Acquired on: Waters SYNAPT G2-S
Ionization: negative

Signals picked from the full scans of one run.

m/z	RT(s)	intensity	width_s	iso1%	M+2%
335.131	120	2.6e3	9	-	-
175.097	120	2.3e3	4	-	-
244.974	120	2.0e3	6	-	-
429.098	120	1.5e3	6	-	-
189.394	120	1.3e3	4	-	-
189.349	120	1.2e3	5	-	-
183.065	120	4.9e2	9	-	-
423.018	120	3.5e2	7	-	-
301.053	121	4.8e3	5	-	-
215.996	121	3.2e3	5	-	-
447.088	121	2.7e3	4	-	-
343.100	121	2.3e3	5	-	-
261.086	121	2.2e3	7	-	-
162.022	121	1.8e3	17	-	-
200.986	121	9.4e2	7	-	-
121.029	121	9.3e2	6	-	-
233.101	121	9.3e2	10	-	-
178.983	123	4.6e3	5	-	-
230.012	123	3.8e3	6	-	-
417.172	123	3.4e3	10	30	-
252.086	123	2.7e3	5	-	-
431.150	123	2.0e3	5	-	-
300.016	123	1.8e3	6	-	-
607.124	123	1.7e3	5	-	-
492.185	123	1.3e3	4	-	-
219.122	123	1.0e3	10	-	-
348.110	123	9.1e2	7	-	-
357.079	123	8.6e2	7	-	-
379.156	123	8.5e2	23	-	-
143.070	123	7.1e2	7	-	-
213.075	123	7.1e2	8	-	-
301.127	123	7.0e2	18	-	-
347.094	123	6.3e2	10	-	-
148.041	124	3.5e3	7	-	-
228.086	124	2.5e3	5	-	-
199.006	124	2.3e3	3	-	-
132.045	124	1.7e3	5	-	-
159.031	124	1.5e3	12	-	-
269.043	124	1.5e3	9	-	-
103.003	124	1.5e3	7	-	-
136.040	124	1.3e3	5	-	-
157.014	124	1.2e3	7	-	-
349.998	124	1.2e3	4	-	-
289.036	124	1.2e3	8	-	-
379.031	124	9.4e2	9	-	-
523.140	124	9.2e2	7	-	-
216.086	125	4.1e3	4	-	-
387.126	125	3.7e3	6	24	-
358.052	125	3.2e3	4	-	-
338.088	125	2.7e3	3	-	-
253.070	125	2.6e3	5	-	-
307.083	125	2.2e3	4	-	-
290.068	125	1.9e3	6	-	-
211.060	125	1.2e3	7	-	-
276.089	125	1.1e3	9	-	-
161.024	125	8.1e2	8	-	-
289.163	125	7.4e2	18	-	-
427.118	125	3.7e2	10	-	-
149.060	126	4.6e3	4	-	-
274.128	126	3.9e3	3	-	-
165.055	126	3.9e3	5	-	-
195.065	126	3.5e3	4	-	-
256.974	126	3.0e3	4	-	-
332.078	126	2.5e3	4	-	-
415.084	126	2.4e3	5	-	-
289.000	126	2.2e3	5	-	-
290.032	126	1.4e3	6	-	-
209.045	126	1.2e3	7	-	-
217.985	126	7.4e2	4	-	-
433.167	126	7.3e2	12	-	-
289.055	126	7.2e2	4	-	-
114.092	127	3.2e3	3	-	-
191.034	127	3.1e3	3	-	-
291.015	127	2.8e3	4	-	-
411.087	127	2.6e3	4	-	-
131.071	127	2.5e3	5	-	-
429.136	127	2.3e3	6	-	-
565.148	127	1.7e3	3	-	-
413.140	127	1.4e3	16	-	-
258.133	127	1.3e3	7	-	-
342.164	127	5.5e2	6	-	-
240.087	127	3.9e2	7	-	-
189.112	128	2.5e3	4	-	-
214.107	128	2.5e3	4	-	-
287.054	128	2.3e3	4	-	-
200.092	128	2.0e3	5	-	-
335.131	128	1.8e3	5	-	-
145.013	128	1.2e3	8	-	-
389.141	128	1.0e3	6	-	-
169.014	128	8.9e2	6	-	-
187.097	128	7.4e2	5	-	-
101.024	128	4.0e2	10	-	-
447.088	129	3.4e3	6	-	-
176.017	129	3.1e3	3	-	-
315.015	129	2.7e3	4	-	-
176.001	129	2.2e3	4	-	-
259.117	129	2.1e3	4	-	-
172.097	129	1.9e3	8	-	-
405.209	129	1.5e3	5	-	-
369.079	129	1.5e3	5	-	-
345.115	129	1.2e3	5	-	-
128.035	129	1.1e3	19	-	-
637.096	129	1.0e3	10	-	-
243.123	129	9.7e2	8	-	-
152.011	129	8.9e2	11	-	-
257.102	129	8.0e2	12	-	-
373.108	129	5.0e2	5	-	-
457.177	130	4.4e3	4	-	-
357.117	130	3.0e3	4	-	-
317.031	130	2.1e3	11	-	-
290.104	130	1.8e3	6	-	-
333.115	130	1.4e3	9	-	-
215.091	130	1.1e3	7	-	-
334.093	130	1.1e3	8	-	-
311.069	130	1.1e3	5	-	-
241.992	130	1.0e3	3	-	-
211.025	130	6.9e2	7	-	-
335.115	130	6.7e2	5	-	-
248.970	130	6.0e2	10	-	-
364.013	130	6.0e2	26	-	-
528.980	131	4.6e3	5	-	-
324.967	131	3.9e3	4	-	-
178.087	131	3.7e3	4	-	-
634.181	131	3.2e3	7	-	-
307.066	131	2.6e3	7	-	-
385.110	131	2.6e3	5	-	-
269.043	131	2.4e3	5	-	-
274.985	131	1.6e3	6	-	-
327.069	131	1.5e3	5	-	-
182.045	131	1.4e3	4	-	-
508.052	131	1.4e3	4	-	-
623.152	131	7.4e2	6	-	-
245.545	131	6.9e2	6	-	-
632.154	131	6.5e2	8	-	-
717.173	131	5.3e2	5	-	-
663.188	131	5.1e2	8	-	-
285.132	131	4.9e2	5	-	-
594.142	132	4.6e3	5	-	-
116.035	132	2.6e3	5	-	-
317.121	132	2.3e3	5	-	-
129.055	132	2.1e3	7	-	-
282.966	132	2.0e3	5	-	-
123.045	132	1.9e3	6	-	-
320.114	132	1.6e3	7	-	-
287.148	132	1.1e3	13	-	-
245.556	132	1.1e3	5	-	-
245.454	132	1.0e3	7	-	-
137.060	132	9.7e2	9	-	-
245.529	132	8.7e2	6	-	-
123.008	132	7.2e2	8	-	-
304.084	132	5.2e2	5	-	-
234.079	134	2.4e3	6	-	-
377.141	134	2.0e3	10	-	-
449.103	134	1.9e3	5	-	-
307.083	134	1.9e3	4	-	-
403.157	134	1.8e3	5	-	-
181.050	134	1.8e3	12	-	-
327.105	135	4.2e3	6	-	-
162.055	135	3.4e3	5	-	-
513.064	135	1.8e3	3	-	-
350.124	135	1.0e3	8	-	-
498.993	135	9.1e2	4	-	-
479.997	136	4.7e3	3	22	-
425.007	136	2.1e3	3	-	-
257.047	136	1.9e3	4	-	-
462.962	136	1.7e3	14	-	-
495.971	136	1.7e3	5	-	-
261.123	136	1.3e3	10	-	-
291.958	136	5.9e2	14	-	-
334.131	136	5.4e2	4	-	-
445.072	137	3.5e3	5	-	-
212.452	137	1.7e3	5	-	-
187.006	137	1.0e3	9	-	-
212.365	137	8.3e2	4	-	-
212.428	137	7.9e2	4	-	-
256.974	137	5.1e2	7	-	-
212.347	137	4.5e2	7	-	-
304.047	137	4.1e2	12	-	-
212.340	137	3.1e2	7	-	-
305.067	138	3.1e3	7	-	-
254.101	138	2.9e3	3	-	-
318.099	138	1.5e3	5	-	-
212.387	138	8.1e2	4	-	-
212.400	138	7.5e2	6	-	-
272.989	138	6.5e2	31	-	-
212.281	138	6.4e2	5	-	-
289.000	138	5.1e2	6	-	-
171.102	138	4.4e2	4	-	-
626.150	138	4.0e2	10	-	-
273.089	139	3.4e3	5	-	-
675.092	139	2.4e3	4	42	-
636.143	139	1.1e3	5	-	-
447.991	139	9.5e2	13	-	-
207.065	139	8.3e2	5	-	-
465.983	139	7.5e2	14	-	-
212.468	139	7.4e2	9	-	-
329.084	139	7.0e2	5	-	-
242.011	140	3.7e3	10	11	-
268.036	140	2.7e3	3	-	-
614.182	140	2.6e3	4	-	-
